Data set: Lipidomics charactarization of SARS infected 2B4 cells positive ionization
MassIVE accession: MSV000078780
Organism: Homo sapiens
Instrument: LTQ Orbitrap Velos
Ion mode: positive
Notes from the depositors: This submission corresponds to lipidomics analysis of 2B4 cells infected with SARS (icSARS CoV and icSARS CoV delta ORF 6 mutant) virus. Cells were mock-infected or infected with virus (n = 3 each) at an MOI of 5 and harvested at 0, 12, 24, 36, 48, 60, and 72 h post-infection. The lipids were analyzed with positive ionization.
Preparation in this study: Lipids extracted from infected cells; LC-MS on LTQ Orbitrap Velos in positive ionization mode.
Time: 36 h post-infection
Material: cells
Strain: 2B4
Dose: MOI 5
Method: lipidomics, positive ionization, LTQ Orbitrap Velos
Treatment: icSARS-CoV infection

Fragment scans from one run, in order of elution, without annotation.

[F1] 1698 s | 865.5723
847.573 = 100
680.606 = 64
654.637 = 46
605.546 = 20
848.521 = 14
491.583 = 11
829.626 = 10
505.327 = 10
806.558 = 9
647.493 = 7

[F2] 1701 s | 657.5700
657.580 = 100
372.267 = 79
342.269 = 57
371.285 = 51
341.271 = 43
639.579 = 35
640.481 = 32
203.120 = 26
373.273 = 24
204.096 = 20

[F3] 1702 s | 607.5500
589.462 = 100
266.209 = 66
265.209 = 57
551.351 = 55
267.211 = 38
268.222 = 24
322.266 = 18
532.546 = 15
248.206 = 14
247.190 = 11

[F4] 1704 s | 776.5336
591.555 = 100
577.555 = 30
758.602 = 24
184.036 = 5
592.214 = 5
392.329 = 2
496.425 = 1
759.554 = 1

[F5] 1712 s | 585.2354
568.149 = 100
211.162 = 22
339.982 = 14
568.821 = 2
566.779 = 2

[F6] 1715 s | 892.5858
763.368 = 100
707.323 = 73
745.446 = 50
819.408 = 46
557.240 = 32
501.175 = 26
801.514 = 26
689.376 = 22
651.346 = 19
857.565 = 16

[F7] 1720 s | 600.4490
313.267 = 100
544.381 = 60
314.256 = 56
583.429 = 23
582.487 = 20
543.387 = 20
270.236 = 7
269.216 = 7
203.133 = 5
316.341 = 4

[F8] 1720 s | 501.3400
445.284 = 100
444.306 = 92
443.341 = 12
501.338 = 2
191.124 = 2
483.329 = 1

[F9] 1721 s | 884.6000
866.605 = 100
624.575 = 35
282.961 = 29
849.699 = 23
867.694 = 15
625.632 = 11
508.426 = 11
184.058 = 10
605.633 = 9
824.522 = 9

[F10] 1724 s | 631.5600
342.277 = 100
341.290 = 74
343.290 = 37
347.282 = 28
346.269 = 18
291.232 = 17
345.264 = 12
613.607 = 12
293.224 = 12
132.054 = 11

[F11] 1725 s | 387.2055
387.205 = 100
331.144 = 92
275.081 = 13
349.213 = 3
350.217 = 1

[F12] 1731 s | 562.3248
516.333 = 100
506.317 = 79
328.140 = 72
544.474 = 63
252.138 = 56
311.156 = 32
206.114 = 31
255.076 = 26
503.425 = 19
224.142 = 16

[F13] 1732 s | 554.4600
554.464 = 100
536.487 = 32
299.278 = 5
498.374 = 4
298.279 = 4
535.489 = 3
300.290 = 3
537.421 = 2
413.278 = 1
270.248 = 1

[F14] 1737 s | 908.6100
648.532 = 100
255.158 = 81
227.132 = 71
890.636 = 50
891.682 = 38
650.694 = 22
647.560 = 22
649.611 = 19
626.619 = 18
282.997 = 16

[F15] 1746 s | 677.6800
339.326 = 100
340.325 = 54
338.326 = 47
184.025 = 10
621.419 = 5
660.428 = 4
659.530 = 4
322.355 = 4
321.357 = 4
617.418 = 3

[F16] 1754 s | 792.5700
774.553 = 100
758.565 = 30
607.552 = 29
183.967 = 18
606.556 = 5
651.534 = 4
605.601 = 4
775.481 = 3
408.287 = 2
650.445 = 2

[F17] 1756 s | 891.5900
873.531 = 100
631.558 = 93
891.595 = 61
706.595 = 44
505.280 = 26
835.810 = 24
507.390 = 23
539.328 = 20
874.610 = 19
285.083 = 17

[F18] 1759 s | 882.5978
622.553 = 100
864.564 = 79
865.700 = 40
795.616 = 30
544.444 = 23
621.585 = 20
623.527 = 18
683.579 = 16
283.036 = 13
184.027 = 12

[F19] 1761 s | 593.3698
575.511 = 100
537.356 = 92
585.123 = 51
547.471 = 24
519.337 = 20
298.370 = 20
459.167 = 15
576.482 = 14
536.379 = 12
577.298 = 9

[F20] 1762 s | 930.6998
912.676 = 100
287.071 = 86
913.486 = 34
659.482 = 27
895.770 = 25
307.290 = 25
894.655 = 22
667.559 = 22
341.334 = 20
874.647 = 19

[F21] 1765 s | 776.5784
591.568 = 100
758.592 = 85
184.021 = 80
577.559 = 24
759.315 = 5
184.849 = 2
592.566 = 1
512.425 = 1
392.307 = 1
496.393 = 1

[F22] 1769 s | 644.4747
132.040 = 100
359.252 = 51
626.552 = 38
341.274 = 36
627.507 = 30
285.200 = 18
585.420 = 15
191.108 = 12
303.217 = 12
360.209 = 11

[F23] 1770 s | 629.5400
341.274 = 100
342.280 = 30
345.231 = 20
343.269 = 14
271.195 = 8
289.186 = 6
267.216 = 4
611.470 = 3
573.535 = 3
555.547 = 3

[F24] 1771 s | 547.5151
210.158 = 100
530.484 = 79
227.162 = 32
531.111 = 4
529.517 = 4
512.503 = 3
505.318 = 2
209.207 = 2
513.481 = 2

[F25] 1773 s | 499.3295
443.267 = 100
499.330 = 66
387.205 = 59
331.143 = 9
270.277 = 2

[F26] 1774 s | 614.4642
597.344 = 100
596.260 = 60
327.246 = 47
328.331 = 25
558.381 = 24
579.431 = 21
269.170 = 17
481.286 = 13
597.973 = 11
513.253 = 10

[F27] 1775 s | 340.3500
322.319 = 100
304.311 = 54
323.285 = 23
305.295 = 12
283.257 = 4
269.246 = 4
255.248 = 4
241.230 = 3
321.329 = 3
227.198 = 3

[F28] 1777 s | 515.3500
459.289 = 100
403.229 = 46
402.224 = 30
458.286 = 25
347.142 = 9
415.315 = 8
433.325 = 7
346.162 = 7
333.235 = 5
270.277 = 5

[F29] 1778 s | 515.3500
458.323 = 100
459.252 = 89
457.362 = 13
459.954 = 4

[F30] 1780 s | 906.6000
888.699 = 100
646.544 = 96
906.593 = 74
889.787 = 33
819.749 = 24
860.474 = 22
821.669 = 20
624.567 = 20
870.714 = 17
862.736 = 16

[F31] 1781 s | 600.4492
313.250 = 100
314.263 = 69
583.455 = 26
582.541 = 24
513.359 = 21
544.430 = 14
269.265 = 9
270.143 = 9
564.495 = 6
581.819 = 6

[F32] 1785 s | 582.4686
372.311 = 100
564.477 = 69
373.311 = 68
298.272 = 64
316.287 = 55
526.286 = 9
565.486 = 9
299.227 = 6
354.291 = 5
456.345 = 5

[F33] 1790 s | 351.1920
295.133 = 100
281.156 = 40
333.235 = 34
225.059 = 11
239.137 = 8
305.310 = 4
335.341 = 4
315.265 = 4
293.190 = 3
277.125 = 2

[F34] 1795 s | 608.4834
298.290 = 100
590.502 = 25
299.291 = 6
337.167 = 5
591.488 = 5
552.393 = 3
266.232 = 2
281.109 = 1
265.174 = 1
237.129 = 1

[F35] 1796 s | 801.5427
219.157 = 100
784.552 = 31
783.764 = 17
184.022 = 11
728.485 = 9
203.101 = 5
560.183 = 4
616.639 = 4
782.789 = 3
581.436 = 3

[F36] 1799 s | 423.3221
367.269 = 100
405.332 = 50
408.308 = 33
395.326 = 13
311.122 = 7
339.151 = 7
406.322 = 5
357.435 = 4
353.144 = 4

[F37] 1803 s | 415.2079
119.053 = 100
270.262 = 57
171.104 = 29
295.070 = 25
271.251 = 15
277.065 = 8
126.992 = 8
397.293 = 6
133.018 = 5
279.082 = 4

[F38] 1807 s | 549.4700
549.466 = 100
270.277 = 27
271.280 = 24
219.172 = 9
220.176 = 7
306.212 = 2
305.209 = 1
493.403 = 1
95.085 = 1
289.290 = 1

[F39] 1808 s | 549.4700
271.242 = 100
270.244 = 100
493.345 = 28
219.112 = 22
220.108 = 17
531.427 = 15
306.165 = 10
305.159 = 10
540.990 = 5
532.527 = 4

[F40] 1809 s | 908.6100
648.536 = 100
650.561 = 25
890.685 = 21
647.611 = 20
891.716 = 19
282.972 = 17
626.642 = 14
287.034 = 10
873.570 = 6
281.142 = 6

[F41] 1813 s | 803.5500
785.651 = 100
604.582 = 81
219.127 = 57
618.559 = 54
220.151 = 47
786.539 = 47
184.034 = 25
339.288 = 17
221.154 = 12
666.193 = 11

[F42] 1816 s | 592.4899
298.263 = 100
574.504 = 43
321.184 = 19
575.453 = 11
299.250 = 10
265.174 = 3
536.323 = 3
322.166 = 2
382.251 = 2

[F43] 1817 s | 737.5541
719.520 = 100
184.006 = 96
720.511 = 49
263.273 = 37
681.399 = 33
639.635 = 24
475.382 = 18
552.552 = 17
702.620 = 16
596.563 = 15

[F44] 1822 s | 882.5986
622.540 = 100
864.521 = 47
795.530 = 44
282.981 = 28
184.063 = 16
623.579 = 15
683.630 = 15
865.385 = 14
697.666 = 12
784.661 = 12

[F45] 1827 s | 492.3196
475.319 = 100
436.255 = 28
286.268 = 23
474.394 = 22
288.271 = 5
435.323 = 5
210.117 = 5
483.871 = 3
473.494 = 3
456.453 = 3

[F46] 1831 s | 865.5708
680.592 = 100
847.552 = 53
778.543 = 25
848.551 = 24
654.557 = 19
491.661 = 11
695.463 = 10
679.691 = 9
821.657 = 7
481.207 = 7

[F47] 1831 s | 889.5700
283.017 = 100
255.230 = 57
184.072 = 43
284.020 = 30
256.233 = 24
607.551 = 19
285.023 = 16
505.224 = 10
407.255 = 8
109.101 = 7

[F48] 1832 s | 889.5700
629.589 = 100
282.972 = 37
871.531 = 29
505.277 = 29
255.146 = 27
628.600 = 15
607.643 = 14
872.732 = 11
627.631 = 9
285.040 = 8

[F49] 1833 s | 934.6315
749.374 = 100
674.548 = 69
693.356 = 35
731.540 = 23
916.705 = 21
805.364 = 20
787.516 = 10
673.508 = 9
527.394 = 8
283.016 = 8

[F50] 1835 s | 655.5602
637.409 = 100
599.335 = 86
655.552 = 78
371.243 = 46
341.257 = 42
369.313 = 31
581.342 = 30
619.346 = 20
638.315 = 18
600.312 = 15

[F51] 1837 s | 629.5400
341.283 = 100
342.266 = 45
629.547 = 30
345.256 = 21
343.270 = 17
271.187 = 8
289.207 = 6
267.207 = 4
611.489 = 4
573.436 = 4

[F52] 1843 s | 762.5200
577.534 = 100
744.582 = 22
183.988 = 22
184.968 = 4
563.587 = 3
605.575 = 3
507.510 = 2
578.511 = 2
621.605 = 2
496.382 = 2

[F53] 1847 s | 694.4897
607.385 = 100
638.386 = 23
676.519 = 18
184.070 = 15
514.485 = 5
677.460 = 5
337.247 = 5
637.506 = 3
582.400 = 3
658.591 = 3

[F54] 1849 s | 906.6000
888.610 = 100
646.589 = 94
889.730 = 60
645.580 = 18
624.616 = 17
648.786 = 16
833.539 = 15
821.714 = 15
576.474 = 14
605.587 = 13

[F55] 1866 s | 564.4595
270.246 = 100
508.416 = 90
546.472 = 43
265.106 = 11
547.460 = 10
507.433 = 9
332.320 = 5
298.134 = 5
240.076 = 5
509.425 = 5

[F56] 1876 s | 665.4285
647.451 = 100
609.408 = 50
591.409 = 12
648.147 = 6
553.341 = 4
443.271 = 4
499.371 = 3
608.590 = 2
459.351 = 1

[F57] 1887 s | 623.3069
567.325 = 100
606.232 = 58
267.218 = 30
321.992 = 15
511.270 = 10
567.927 = 3
249.221 = 2
604.779 = 2
184.040 = 1
357.046 = 1

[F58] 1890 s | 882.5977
622.515 = 100
864.547 = 55
795.520 = 43
779.610 = 28
283.035 = 22
865.617 = 21
621.454 = 20
623.473 = 19
724.643 = 15
600.523 = 15

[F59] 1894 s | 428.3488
299.030 = 100
355.183 = 95
354.426 = 33
288.277 = 31
410.448 = 25
411.283 = 20
243.034 = 16
341.011 = 9
318.852 = 6
311.365 = 5

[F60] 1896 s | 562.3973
544.418 = 100
506.374 = 31
545.397 = 29
270.279 = 26
516.362 = 22
527.429 = 10
279.235 = 10
280.274 = 8
526.355 = 8
353.391 = 7

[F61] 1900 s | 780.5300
184.024 = 100
622.456 = 29
593.461 = 26
621.458 = 24
762.506 = 22
650.482 = 21
184.976 = 18
639.540 = 17
537.362 = 13
666.460 = 11

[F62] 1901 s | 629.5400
341.306 = 100
342.295 = 46
345.266 = 22
343.300 = 21
271.187 = 9
611.482 = 6
289.258 = 5
267.227 = 5
555.541 = 4
573.462 = 4

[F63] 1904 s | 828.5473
629.578 = 100
184.016 = 56
810.622 = 28
643.584 = 23
628.619 = 11
627.535 = 7
809.651 = 3
811.544 = 3
687.660 = 2
741.640 = 2

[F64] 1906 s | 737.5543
184.005 = 100
719.493 = 48
681.509 = 23
263.182 = 22
720.469 = 20
596.597 = 20
184.950 = 18
639.522 = 17
497.447 = 14
552.573 = 14

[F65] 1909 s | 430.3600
311.292 = 100
98.983 = 59
298.308 = 8
171.137 = 6
413.072 = 5
188.077 = 4
90.100 = 4
139.052 = 4
177.824 = 4
119.152 = 4

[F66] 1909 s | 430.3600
357.142 = 100
311.262 = 76
356.203 = 65
301.147 = 51
300.252 = 50
412.376 = 47
413.196 = 37
320.907 = 28
341.968 = 21
299.344 = 19

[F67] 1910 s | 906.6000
888.655 = 100
646.466 = 98
821.639 = 38
889.726 = 27
645.617 = 26
282.982 = 22
664.565 = 17
648.742 = 12
862.703 = 12
870.723 = 11

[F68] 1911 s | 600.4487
313.256 = 100
314.259 = 91
544.347 = 33
582.416 = 31
583.427 = 27
270.224 = 9
543.375 = 7
269.092 = 7
263.104 = 4
565.519 = 4

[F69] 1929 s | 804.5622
605.575 = 100
184.045 = 24
619.593 = 10
786.648 = 9
606.261 = 3

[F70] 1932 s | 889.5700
629.554 = 100
871.540 = 37
505.297 = 31
282.971 = 23
628.557 = 17
607.599 = 9
872.666 = 8
627.682 = 6
284.073 = 6
590.569 = 5

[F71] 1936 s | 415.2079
119.040 = 100
295.068 = 27
277.057 = 8
126.973 = 7
132.989 = 5
397.268 = 5
279.071 = 4
247.041 = 3
91.028 = 3
151.044 = 2

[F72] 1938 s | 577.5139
577.518 = 100
265.202 = 31
239.186 = 17
321.255 = 9
247.201 = 7
503.473 = 6
521.368 = 5
559.458 = 4
237.167 = 4
135.034 = 3

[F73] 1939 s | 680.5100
184.072 = 100
185.075 = 26
186.076 = 13
262.251 = 2
124.999 = 1

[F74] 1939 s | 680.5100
184.017 = 100
185.017 = 33
186.023 = 15
624.417 = 13
662.479 = 3
663.396 = 2
500.517 = 2
568.361 = 2
262.175 = 1
623.453 = 1

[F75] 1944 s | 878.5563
184.026 = 100
860.645 = 59
536.514 = 15
861.766 = 5
568.346 = 5
579.600 = 5
554.484 = 4
550.427 = 4
578.495 = 3
605.590 = 3

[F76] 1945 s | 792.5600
607.593 = 100
606.586 = 18
605.584 = 13
184.001 = 4
651.612 = 4
774.562 = 3
705.581 = 1

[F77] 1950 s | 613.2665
596.159 = 100
239.176 = 39
339.970 = 15
327.258 = 4
594.760 = 4
557.457 = 3
596.834 = 3
556.595 = 1
221.151 = 1

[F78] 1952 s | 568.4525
298.268 = 100
512.287 = 14
550.453 = 5
297.136 = 5
299.256 = 3
316.293 = 2
511.306 = 2
551.518 = 1

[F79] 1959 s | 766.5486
625.527 = 100
183.997 = 85
749.501 = 66
748.493 = 40
403.235 = 16
706.452 = 15
668.600 = 8
406.278 = 8
679.446 = 8
364.233 = 7

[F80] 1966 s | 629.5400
341.284 = 100
342.276 = 41
345.241 = 25
343.269 = 22
271.198 = 8
289.284 = 7
267.200 = 6
573.390 = 4
611.395 = 4
555.640 = 4

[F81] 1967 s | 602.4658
570.495 = 100
584.420 = 37
546.376 = 23
265.221 = 18
313.359 = 18
585.454 = 18
593.620 = 14
314.278 = 14
346.311 = 10
263.210 = 9

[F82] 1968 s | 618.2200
601.271 = 100
341.279 = 10
599.560 = 5
529.251 = 5
562.383 = 4
342.313 = 3
602.266 = 2
561.269 = 1
582.755 = 1
609.741 = 1

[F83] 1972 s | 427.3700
315.226 = 100
185.081 = 46
269.167 = 39
297.163 = 28
203.060 = 16
287.190 = 6
128.983 = 5
409.277 = 3
371.219 = 3
341.148 = 2

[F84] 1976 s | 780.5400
184.007 = 100
184.994 = 15
639.529 = 11
762.594 = 6
186.089 = 5
593.422 = 4
622.459 = 3
721.534 = 3
763.560 = 2
650.559 = 2

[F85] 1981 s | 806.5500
183.997 = 100
607.570 = 45
788.599 = 24
184.974 = 21
621.504 = 18
606.553 = 12
605.555 = 7
186.014 = 6
650.462 = 4
619.494 = 4

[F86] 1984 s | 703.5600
184.015 = 100
185.023 = 25
685.596 = 21
186.018 = 10

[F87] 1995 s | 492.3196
475.332 = 100
474.490 = 50
436.269 = 26
437.177 = 7
435.314 = 7
473.672 = 4
270.266 = 3
484.022 = 3
483.203 = 2
445.480 = 2

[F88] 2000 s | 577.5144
521.323 = 100
265.202 = 39
239.149 = 21
321.252 = 12
503.446 = 9
247.198 = 9
465.327 = 8
237.176 = 5
559.461 = 4
135.024 = 4

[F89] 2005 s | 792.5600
607.600 = 100
184.008 = 30
606.604 = 19
605.559 = 11
651.644 = 4
774.649 = 3
733.475 = 1

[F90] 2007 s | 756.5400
184.022 = 100
184.994 = 30
185.991 = 10
255.189 = 8
615.571 = 6
697.488 = 5
738.578 = 4
739.542 = 2
469.378 = 1
721.504 = 1

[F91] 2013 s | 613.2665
596.165 = 100
239.184 = 39
339.984 = 16
557.345 = 5
596.776 = 3
327.242 = 3
594.392 = 2
221.251 = 1
529.407 = 1

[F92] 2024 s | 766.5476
625.550 = 100
184.035 = 99
679.479 = 59
749.500 = 50
748.546 = 33
403.258 = 18
375.371 = 10
706.496 = 9
707.504 = 6
668.599 = 6

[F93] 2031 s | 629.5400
341.292 = 100
342.270 = 42
345.248 = 26
343.294 = 23
271.215 = 8
611.451 = 7
289.215 = 6
267.234 = 5
573.420 = 5
555.507 = 4

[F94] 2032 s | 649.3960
537.271 = 100
387.169 = 49
593.334 = 45
363.169 = 28
481.209 = 17
495.262 = 12
592.359 = 11
536.297 = 8
191.142 = 8
649.398 = 7

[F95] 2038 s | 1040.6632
1022.655 = 100
536.541 = 32
860.764 = 13
1023.786 = 5
554.652 = 4
698.871 = 3
878.441 = 3
264.272 = 2
716.669 = 2
309.336 = 2

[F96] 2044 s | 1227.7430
1209.831 = 100
1024.672 = 49
986.679 = 46
1006.694 = 39
900.654 = 38
1164.870 = 35
1042.684 = 31
862.659 = 30
520.596 = 26
1098.737 = 25

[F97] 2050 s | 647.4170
591.356 = 100
535.293 = 94
647.418 = 50
479.231 = 18
423.169 = 2

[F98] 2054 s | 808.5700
650.460 = 100
184.021 = 80
649.459 = 53
621.462 = 31
790.591 = 26
666.443 = 23
537.345 = 19
648.447 = 12
762.608 = 10
185.005 = 8

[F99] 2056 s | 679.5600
623.383 = 100
184.033 = 94
661.481 = 76
185.014 = 26
595.424 = 15
567.341 = 13
186.023 = 7
605.394 = 6
662.448 = 6
624.036 = 6

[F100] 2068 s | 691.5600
184.072 = 100
185.076 = 29
186.076 = 12
124.999 = 2
104.106 = 1

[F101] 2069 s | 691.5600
184.012 = 100
184.993 = 34
673.593 = 22
186.004 = 12
550.590 = 4
635.483 = 3
221.240 = 1
585.379 = 1
674.554 = 1

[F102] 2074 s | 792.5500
607.612 = 100
184.013 = 31
606.596 = 17
605.589 = 12
651.599 = 5
774.564 = 4
593.638 = 1
733.582 = 1
775.573 = 1
608.832 = 1

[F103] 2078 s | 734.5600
184.017 = 100
593.507 = 22
691.524 = 10
716.489 = 9
549.502 = 7
480.362 = 6
184.981 = 5
496.259 = 3
186.060 = 2
717.455 = 2

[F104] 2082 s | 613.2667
596.158 = 100
239.189 = 39
557.360 = 23
327.267 = 15
339.960 = 14
594.797 = 6
269.131 = 4
556.429 = 3
597.148 = 2
501.394 = 2

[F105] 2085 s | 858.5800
184.006 = 100
184.998 = 24
673.518 = 21
282.962 = 11
771.494 = 9
840.556 = 8
577.658 = 5
186.067 = 5
599.535 = 4
674.572 = 4

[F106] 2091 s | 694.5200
184.004 = 100
184.997 = 33
186.008 = 16
638.360 = 10
676.590 = 7
336.199 = 6
570.526 = 5
337.274 = 3
359.231 = 2
610.366 = 1

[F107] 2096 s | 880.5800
184.000 = 100
862.612 = 86
821.659 = 65
556.642 = 50
621.588 = 43
793.532 = 19
286.979 = 16
681.695 = 15
863.598 = 14
820.847 = 13

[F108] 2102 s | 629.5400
341.266 = 100
342.270 = 48
343.278 = 26
345.238 = 25
271.187 = 10
289.207 = 6
267.228 = 6
611.556 = 5
573.468 = 5
555.478 = 4

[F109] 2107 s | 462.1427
359.025 = 100
341.014 = 54
149.045 = 29
366.106 = 11
358.174 = 11
254.027 = 10
273.965 = 10
296.366 = 10
400.827 = 10
156.030 = 9

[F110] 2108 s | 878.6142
860.652 = 100
819.514 = 45
536.499 = 25
605.684 = 12
695.553 = 11
579.587 = 11
577.558 = 9
554.602 = 5
861.681 = 4
578.606 = 3

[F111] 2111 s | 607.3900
495.262 = 100
439.200 = 33
551.324 = 10
95.085 = 5
383.137 = 4
109.100 = 3
97.100 = 2
345.158 = 2
135.116 = 2
121.100 = 1

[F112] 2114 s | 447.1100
361.023 = 100
409.304 = 69
410.307 = 52
343.013 = 46
149.044 = 39
359.026 = 17
326.981 = 15
360.024 = 15
151.040 = 13
167.054 = 12

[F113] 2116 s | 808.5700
183.989 = 100
650.448 = 21
184.988 = 18
649.434 = 14
621.421 = 10
678.492 = 7
537.346 = 7
762.576 = 5
185.969 = 5
666.403 = 5

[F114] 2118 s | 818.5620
633.606 = 100
184.018 = 88
759.489 = 12
801.563 = 7
800.868 = 6
634.208 = 4
619.667 = 3
184.823 = 3
523.419 = 2
508.336 = 2

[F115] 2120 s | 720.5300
184.019 = 100
185.026 = 26
362.200 = 20
186.030 = 9
702.560 = 9
359.243 = 7
579.558 = 2
336.195 = 2
596.461 = 1
360.209 = 1

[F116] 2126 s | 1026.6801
1008.801 = 100
864.708 = 16
521.581 = 14
539.583 = 10
520.556 = 10
684.606 = 10
540.518 = 9
522.545 = 9
702.666 = 7
846.772 = 7

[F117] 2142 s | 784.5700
184.018 = 100
185.003 = 20
643.546 = 15
766.609 = 14
186.014 = 9
599.543 = 7
725.555 = 4
464.349 = 4
767.607 = 3
723.566 = 2

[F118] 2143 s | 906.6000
646.485 = 100
888.659 = 61
889.737 = 47
605.625 = 44
819.663 = 41
645.482 = 40
847.731 = 39
850.652 = 39
821.703 = 35
723.611 = 25
